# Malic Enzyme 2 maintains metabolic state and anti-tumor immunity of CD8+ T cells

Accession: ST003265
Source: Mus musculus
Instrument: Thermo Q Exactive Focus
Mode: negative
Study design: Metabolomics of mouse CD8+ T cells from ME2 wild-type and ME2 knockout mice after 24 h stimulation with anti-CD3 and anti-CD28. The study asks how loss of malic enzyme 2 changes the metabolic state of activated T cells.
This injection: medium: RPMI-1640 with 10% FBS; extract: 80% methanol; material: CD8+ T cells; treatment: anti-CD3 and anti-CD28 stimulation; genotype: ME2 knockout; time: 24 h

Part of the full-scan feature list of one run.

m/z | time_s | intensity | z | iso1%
806.573 | 181 | 2.0e5 | - | -
856.572 | 181 | 2.0e5 | - | -
157.087 | 181 | 1.6e5 | - | -
293.176 | 181 | 1.6e5 | - | -
814.525 | 181 | 1.6e5 | - | -
794.572 | 181 | 1.5e5 | - | -
740.526 | 181 | 1.5e5 | - | -
714.509 | 181 | 1.5e5 | - | -
722.535 | 181 | 1.4e5 | - | -
802.561 | 181 | 1.4e5 | - | -
751.550 | 181 | 1.4e5 | - | -
747.498 | 181 | 1.3e5 | - | -
74.991 | 182 | 1.3e6 | - | -
436.284 | 182 | 1.3e6 | 1 | 29
464.316 | 182 | 8.5e5 | 1 | 34
75.009 | 182 | 8.1e5 | - | -
228.161 | 182 | 8.0e5 | - | -
175.116 | 182 | 6.8e5 | - | -
500.279 | 182 | 6.7e5 | - | -
619.290 | 182 | 5.3e5 | - | -
870.587 | 182 | 4.7e5 | 1 | 42
818.557 | 182 | 4.0e5 | 1 | 56
524.280 | 182 | 3.4e5 | - | -
780.556 | 182 | 2.7e5 | 1 | 58
804.578 | 182 | 2.6e5 | - | -
528.311 | 182 | 2.6e5 | - | -
820.572 | 182 | 2.5e5 | 1 | 42
602.348 | 182 | 2.5e5 | - | -
792.539 | 182 | 2.4e5 | - | -
761.583 | 182 | 2.3e5 | - | -
91.022 | 182 | 2.3e5 | - | -
759.567 | 182 | 2.1e5 | - | -
492.346 | 182 | 2.0e5 | - | -
176.039 | 182 | 1.6e5 | - | -
918.588 | 182 | 1.5e5 | - | -
580.363 | 183 | 1.1e6 | 1 | 32
478.295 | 183 | 1.1e6 | 1 | 23
508.342 | 183 | 7.6e5 | 1 | 41
584.358 | 183 | 7.6e5 | - | -
556.327 | 183 | 7.4e5 | - | -
409.237 | 183 | 4.8e5 | - | -
435.253 | 183 | 4.4e5 | - | -
437.268 | 183 | 4.1e5 | - | -
506.326 | 183 | 3.2e5 | - | -
336.328 | 183 | 3.0e5 | - | -
438.300 | 183 | 3.0e5 | - | -
568.363 | 183 | 2.7e5 | - | -
494.326 | 183 | 2.2e5 | - | -
194.940 | 183 | 1.9e5 | - | -
502.294 | 183 | 1.3e5 | - | -
96.978 | 184 | 3.0e5 | - | -
137.025 | 184 | 2.5e5 | - | -
242.104 | 184 | 1.4e5 | - | -
77.970 | 184 | 1.3e5 | - | -
134.973 | 186 | 5.6e5 | - | -
122.968 | 186 | 1.6e5 | - | -
391.286 | 187 | 2.9e5 | 1 | 23
107.025 | 187 | 1.8e5 | - | -
264.158 | 187 | 1.6e5 | - | -
448.308 | 188 | 5.7e5 | 1 | 27
357.063 | 188 | 1.5e5 | - | -
108.996 | 189 | 9.1e5 | - | -
176.984 | 189 | 7.0e5 | - | -
422.329 | 189 | 3.5e5 | 1 | 28
180.992 | 189 | 1.3e5 | - | -
73.030 | 190 | 1.8e6 | - | -
228.161 | 190 | 4.1e5 | - | -
452.279 | 190 | 3.5e5 | - | -
554.348 | 190 | 2.9e5 | - | -
221.031 | 190 | 1.7e5 | - | -
126.905 | 191 | 1.8e6 | - | -
530.111 | 191 | 7.8e5 | 1 | 23
454.112 | 191 | 7.2e5 | 1 | 22
192.067 | 191 | 3.1e5 | - | -
201.020 | 191 | 2.9e5 | - | -
156.913 | 191 | 1.4e5 | - | -
198.966 | 191 | 1.4e5 | - | -
159.010 | 192 | 4.5e5 | - | -
154.948 | 192 | 4.3e5 | - | -
264.552 | 192 | 1.8e5 | - | -
99.007 | 193 | 9.4e5 | - | -
228.932 | 193 | 6.7e5 | - | -
196.995 | 193 | 5.9e5 | - | -
162.960 | 193 | 5.8e5 | - | -
204.971 | 193 | 3.4e5 | - | -
115.040 | 193 | 2.8e5 | - | -
294.904 | 193 | 2.1e5 | - | -
379.882 | 193 | 1.5e5 | - | -
100.986 | 193 | 1.5e5 | - | -
106.041 | 194 | 1.8e6 | - | -
83.025 | 194 | 8.8e5 | - | -
334.897 | 194 | 3.0e5 | - | -
204.914 | 194 | 2.9e5 | - | -
132.057 | 194 | 2.6e5 | - | -
207.945 | 194 | 2.3e5 | - | -
181.010 | 194 | 2.2e5 | - | -
244.906 | 194 | 2.1e5 | - | -
97.041 | 194 | 1.7e5 | - | -
206.950 | 194 | 1.6e5 | - | -
188.940 | 195 | 4.1e5 | - | -
313.910 | 195 | 2.2e5 | - | -
273.917 | 195 | 1.4e5 | - | -
480.311 | 197 | 2.5e5 | - | -
448.308 | 197 | 2.0e5 | - | -
270.943 | 198 | 1.7e5 | - | -
310.878 | 198 | 1.9e5 | - | -
156.991 | 198 | 1.9e5 | - | -
400.869 | 198 | 1.7e5 | - | -
268.925 | 198 | 1.4e5 | - | -
350.871 | 198 | 1.4e5 | - | -
217.003 | 199 | 1.1e6 | - | -
174.993 | 199 | 3.4e5 | - | -
179.038 | 199 | 1.8e5 | - | -
113.022 | 199 | 1.8e5 | - | -
189.008 | 199 | 1.5e5 | - | -
142.020 | 200 | 2.7e5 | - | -
201.026 | 200 | 1.8e5 | - | -
286.891 | 200 | 1.7e5 | - | -
146.966 | 201 | 2.1e6 | - | -
180.927 | 201 | 2.8e5 | - | -
246.898 | 201 | 2.6e5 | - | -
200.890 | 205 | 1.7e5 | - | -
238.885 | 205 | 1.3e5 | - | -
198.893 | 206 | 2.7e5 | - | -
176.976 | 206 | 2.2e5 | - | -
258.848 | 207 | 1.5e5 | - | -
256.851 | 207 | 1.3e5 | - | -
74.962 | 208 | 2.3e5 | - | -
250.835 | 209 | 1.6e5 | - | -
816.534 | 209 | 3.3e5 | 1 | 50
106.041 | 210 | 1.4e6 | - | -
289.102 | 210 | 9.4e5 | 1 | 18
498.291 | 210 | 3.4e5 | 1 | 30
391.051 | 210 | 2.9e5 | - | -
74.007 | 210 | 2.4e5 | - | -
396.088 | 210 | 1.9e5 | - | -
167.837 | 210 | 1.5e5 | - | -
123.902 | 210 | 1.4e5 | - | -
393.048 | 210 | 1.3e5 | - | -
158.061 | 211 | 5.7e5 | - | -
844.567 | 211 | 1.9e5 | 1 | 54
255.114 | 212 | 2.9e5 | - | -
370.109 | 212 | 1.9e5 | - | -
365.072 | 212 | 1.7e5 | - | -
270.208 | 212 | 1.6e5 | - | -
794.549 | 212 | 1.3e5 | 1 | 48
135.895 | 212 | 1.3e5 | - | -
229.135 | 213 | 3.7e5 | - | -
480.311 | 213 | 3.4e5 | 1 | 28
343.090 | 213 | 3.1e5 | - | -
391.286 | 213 | 2.3e5 | - | -
279.081 | 213 | 1.6e5 | - | -
345.087 | 213 | 1.4e5 | - | -
212.024 | 213 | 1.4e5 | - | -
134.895 | 214 | 1.0e6 | - | -
448.308 | 214 | 5.5e5 | 1 | 26
106.041 | 214 | 5.3e5 | - | -
228.161 | 214 | 2.9e5 | 1 | 17
351.103 | 214 | 1.9e5 | - | -
452.279 | 214 | 1.8e5 | - | -
295.821 | 214 | 1.6e5 | - | -
299.198 | 214 | 1.5e5 | - | -
454.112 | 215 | 1.4e6 | 1 | 20
119.947 | 215 | 1.3e6 | - | -
530.111 | 215 | 1.1e6 | 1 | 21
192.067 | 215 | 6.8e5 | 1 | 10
136.892 | 215 | 3.4e5 | - | -
176.039 | 215 | 2.5e5 | - | -
376.135 | 215 | 1.6e5 | - | -
121.944 | 216 | 5.1e5 | - | -
150.887 | 216 | 3.8e5 | - | -
98.967 | 216 | 3.1e5 | - | -
328.757 | 216 | 2.4e5 | - | -
264.552 | 216 | 1.7e5 | 2 | 27
126.904 | 216 | 1.5e5 | - | -
209.949 | 217 | 1.5e6 | 1 | 12
268.801 | 217 | 1.2e6 | - | -
182.930 | 217 | 8.7e5 | 1 | 13
96.970 | 217 | 8.3e5 | - | -
270.799 | 217 | 8.1e5 | - | -
208.846 | 217 | 3.6e5 | - | -
178.051 | 217 | 3.2e5 | - | -
284.775 | 217 | 2.7e5 | - | -
326.760 | 217 | 2.5e5 | - | -
330.920 | 217 | 2.3e5 | 1 | 31
300.969 | 217 | 1.9e5 | - | -
282.778 | 217 | 1.6e5 | - | -
252.979 | 217 | 1.6e5 | - | -
384.719 | 217 | 1.6e5 | - | -
312.909 | 217 | 1.6e5 | - | -
442.678 | 217 | 1.5e5 | - | -
502.634 | 217 | 1.4e5 | - | -
446.672 | 217 | 1.4e5 | - | -
324.763 | 217 | 1.3e5 | - | -
266.804 | 218 | 7.5e5 | - | -
210.843 | 218 | 4.6e5 | - | -
250.982 | 218 | 4.3e5 | - | -
208.935 | 218 | 3.7e5 | - | -
272.796 | 218 | 3.3e5 | - | -
170.997 | 218 | 3.0e5 | - | -
276.932 | 218 | 2.5e5 | - | -
276.979 | 218 | 2.3e5 | - | -
212.840 | 218 | 2.3e5 | - | -
286.773 | 218 | 1.9e5 | - | -
444.675 | 218 | 1.8e5 | - | -
210.932 | 218 | 1.6e5 | - | -
154.881 | 218 | 1.6e5 | - | -
258.922 | 218 | 1.5e5 | - | -
173.005 | 218 | 1.4e5 | - | -
152.884 | 220 | 4.1e5 | - | -
116.973 | 220 | 2.4e5 | - | -
144.870 | 220 | 2.4e5 | - | -
146.867 | 220 | 2.3e5 | - | -
96.922 | 220 | 9.4e5 | - | -
106.041 | 221 | 9.7e5 | - | -
142.973 | 222 | 3.4e5 | - | -
106.041 | 225 | 9.7e5 | - | -
70.946 | 228 | 6.6e5 | - | -
106.041 | 231 | 8.3e5 | - | -
816.533 | 233 | 2.2e5 | - | -
840.577 | 234 | 1.5e5 | 1 | 59
817.537 | 236 | 1.3e5 | - | -
106.041 | 244 | 5.8e5 | - | -
276.800 | 244 | 1.9e5 | - | -
248.080 | 250 | 3.5e5 | - | -
83.025 | 253 | 5.4e5 | - | -
106.041 | 253 | 5.4e5 | - | -
748.531 | 257 | 1.3e5 | 1 | 58
746.515 | 261 | 2.1e5 | 1 | 54
792.556 | 261 | 1.5e5 | - | -
750.546 | 261 | 1.4e5 | - | -
722.514 | 262 | 3.2e5 | - | -
764.525 | 262 | 3.1e5 | 1 | 51
790.541 | 262 | 2.3e5 | - | -
844.545 | 262 | 1.6e5 | - | -
723.518 | 265 | 1.5e5 | - | -
762.510 | 266 | 2.4e5 | 1 | 49
739.513 | 266 | 1.7e5 | - | -
738.509 | 268 | 3.4e5 | - | -
767.544 | 269 | 3.3e5 | - | -
920.596 | 272 | 1.5e5 | 1 | 61
892.566 | 273 | 2.9e5 | 1 | 60
916.609 | 273 | 1.4e5 | 1 | 64
890.593 | 277 | 1.3e5 | 1 | 68
868.566 | 278 | 5.3e5 | 1 | 55
892.609 | 278 | 2.6e5 | 1 | 61
866.551 | 279 | 3.2e5 | 1 | 48
828.570 | 279 | 2.6e5 | 1 | 59
852.614 | 279 | 1.4e5 | 1 | 50
842.549 | 280 | 1.6e6 | 1 | 49
841.538 | 280 | 3.2e5 | - | -
826.557 | 280 | 1.3e5 | - | -
866.593 | 281 | 8.1e5 | 1 | 50
864.578 | 282 | 2.7e5 | 1 | 62
894.624 | 282 | 1.5e5 | 1 | 61
840.535 | 283 | 6.1e5 | - | -
766.541 | 284 | 6.9e5 | - | -
794.573 | 284 | 1.8e5 | 1 | 51
826.598 | 284 | 1.4e5 | 1 | 51
840.578 | 285 | 1.8e6 | 1 | 51
844.565 | 285 | 1.5e6 | 1 | 55
868.609 | 285 | 8.2e5 | 1 | 47
83.025 | 285 | 5.9e5 | - | -
802.554 | 285 | 3.0e5 | - | -
814.518 | 285 | 2.8e5 | 1 | 52
90.726 | 285 | 1.7e5 | - | -
106.041 | 286 | 8.6e5 | - | -
874.492 | 288 | 1.5e5 | 1 | 51
698.317 | 288 | 1.5e5 | - | -
803.558 | 288 | 1.4e5 | - | -
818.549 | 291 | 1.1e6 | 1 | 45
106.041 | 291 | 7.2e5 | - | -
821.548 | 292 | 1.6e5 | - | -
153.982 | 292 | 1.3e5 | - | -
842.591 | 293 | 4.8e5 | 1 | 52
844.608 | 293 | 2.5e5 | 1 | 49
788.502 | 293 | 2.1e5 | - | -
820.565 | 294 | 5.1e5 | 1 | 50
817.581 | 295 | 3.3e5 | - | -
106.041 | 296 | 5.6e5 | - | -
640.334 | 297 | 1.3e5 | - | -
792.533 | 298 | 1.8e6 | 1 | 45
818.593 | 298 | 6.2e5 | - | -
816.577 | 298 | 6.0e5 | - | -
790.518 | 298 | 2.1e5 | 1 | 53
745.560 | 298 | 1.3e5 | - | -
742.541 | 299 | 2.0e5 | 1 | 68
794.549 | 300 | 1.6e6 | 1 | 45
106.041 | 300 | 8.5e5 | - | -
819.597 | 300 | 3.1e5 | 1 | 33
744.557 | 300 | 2.1e5 | - | -
780.533 | 300 | 1.4e5 | - | -
766.518 | 301 | 1.3e6 | 1 | 50
790.562 | 301 | 4.6e5 | 1 | 53
797.549 | 301 | 2.7e5 | 1 | 26
764.502 | 301 | 1.9e5 | 1 | 46
716.525 | 302 | 2.2e5 | 1 | 45
768.534 | 307 | 2.2e5 | 1 | 58
738.487 | 307 | 1.6e5 | - | -
740.502 | 308 | 4.6e5 | - | -
742.498 | 309 | 1.3e5 | 1 | 49
764.546 | 309 | 1.7e5 | 1 | 52
111.020 | 309 | 1.4e5 | - | -
106.041 | 310 | 1.5e6 | - | -
741.505 | 310 | 1.9e5 | - | -
694.337 | 317 | 1.3e5 | - | -
622.999 | 319 | 2.0e5 | - | -
837.255 | 322 | 1.5e5 | - | -
903.763 | 325 | 1.4e5 | - | -
490.971 | 328 | 1.5e5 | - | -
595.499 | 330 | 1.9e5 | - | -
838.752 | 331 | 1.7e5 | - | -
695.003 | 335 | 1.5e5 | - | -
784.505 | 335 | 1.3e5 | - | -
106.041 | 336 | 5.5e5 | - | -
766.339 | 337 | 1.3e5 | - | -
695.653 | 339 | 1.4e5 | - | -
840.324 | 341 | 1.3e5 | - | -
696.318 | 341 | 2.0e5 | - | -
865.508 | 342 | 1.4e5 | - | -
279.922 | 344 | 1.4e5 | - | -
217.043 | 345 | 6.2e5 | - | -
926.347 | 345 | 1.7e5 | - | -
599.493 | 346 | 1.5e5 | - | -
697.997 | 347 | 2.5e5 | - | -
106.041 | 348 | 7.1e5 | - | -
840.745 | 349 | 1.3e5 | - | -
838.326 | 350 | 1.9e5 | - | -
697.651 | 351 | 1.8e5 | - | -
545.491 | 351 | 1.7e5 | - | -
804.669 | 351 | 1.3e5 | - | -
677.001 | 352 | 3.1e5 | - | -
126.905 | 352 | 1.1e6 | - | -
841.336 | 353 | 1.6e5 | - | -
891.756 | 356 | 1.4e5 | - | -
927.013 | 357 | 1.5e5 | - | -
839.659 | 357 | 1.3e5 | - | -
894.007 | 357 | 1.3e5 | - | -
892.752 | 359 | 2.0e5 | - | -
491.970 | 361 | 2.2e5 | - | -
870.015 | 361 | 1.5e5 | - | -
461.659 | 363 | 1.3e5 | - | -
106.041 | 365 | 1.1e6 | - | -
589.993 | 365 | 2.3e5 | - | -
519.322 | 365 | 1.4e5 | - | -
750.335 | 366 | 1.8e5 | - | -
849.761 | 366 | 1.5e5 | - | -
597.977 | 366 | 1.4e5 | - | -
893.253 | 366 | 1.3e5 | - | -
464.322 | 368 | 1.7e5 | - | -
787.668 | 368 | 1.3e5 | - | -
519.988 | 370 | 2.4e5 | - | -
698.316 | 371 | 1.4e5 | - | -
841.004 | 372 | 2.1e5 | - | -
704.501 | 372 | 1.8e5 | - | -
839.659 | 373 | 1.6e5 | - | -
587.331 | 373 | 3.1e5 | - | -
905.260 | 373 | 1.5e5 | - | -
981.347 | 374 | 1.7e5 | - | -
106.041 | 375 | 9.8e5 | - | -
83.025 | 375 | 8.3e5 | - | -
888.515 | 375 | 1.4e5 | - | -
769.334 | 377 | 1.8e5 | - | -
905.760 | 377 | 1.5e5 | - | -
880.256 | 378 | 1.7e5 | - | -
978.684 | 378 | 1.5e5 | - | -
479.992 | 381 | 2.5e5 | - | -
459.995 | 381 | 1.6e5 | - | -
821.671 | 381 | 1.3e5 | - | -
840.671 | 382 | 3.1e5 | - | -
487.495 | 382 | 2.8e5 | - | -
904.761 | 382 | 1.8e5 | - | -
836.011 | 383 | 1.1e6 | - | -
641.000 | 383 | 2.6e5 | - | -
698.663 | 383 | 2.1e5 | - | -
852.257 | 383 | 1.5e5 | - | -
643.662 | 383 | 1.5e5 | - | -
879.006 | 383 | 1.4e5 | 2 | 71
841.502 | 383 | 1.3e5 | - | -
518.311 | 383 | 1.3e5 | - | -
106.041 | 384 | 6.9e5 | - | -
765.340 | 384 | 4.8e5 | - | -
409.321 | 384 | 3.2e5 | - | -
596.497 | 384 | 2.5e5 | - | -
598.494 | 384 | 2.1e5 | - | -
786.004 | 384 | 1.9e5 | - | -
894.007 | 384 | 1.4e5 | 2 | 56
87.009 | 384 | 1.2e6 | - | -
352.990 | 384 | 1.9e5 | - | -
275.481 | 384 | 1.7e5 | - | -
925.015 | 384 | 1.4e5 | - | -
906.259 | 385 | 1.7e5 | - | -
840.745 | 385 | 1.6e5 | - | -
837.010 | 386 | 7.4e5 | - | -
839.506 | 386 | 3.7e5 | - | -
252.974 | 386 | 2.2e5 | - | -
766.340 | 386 | 1.5e5 | - | -
608.327 | 386 | 1.4e5 | - | -
279.928 | 386 | 1.3e5 | - | -
784.673 | 386 | 1.3e5 | - | -
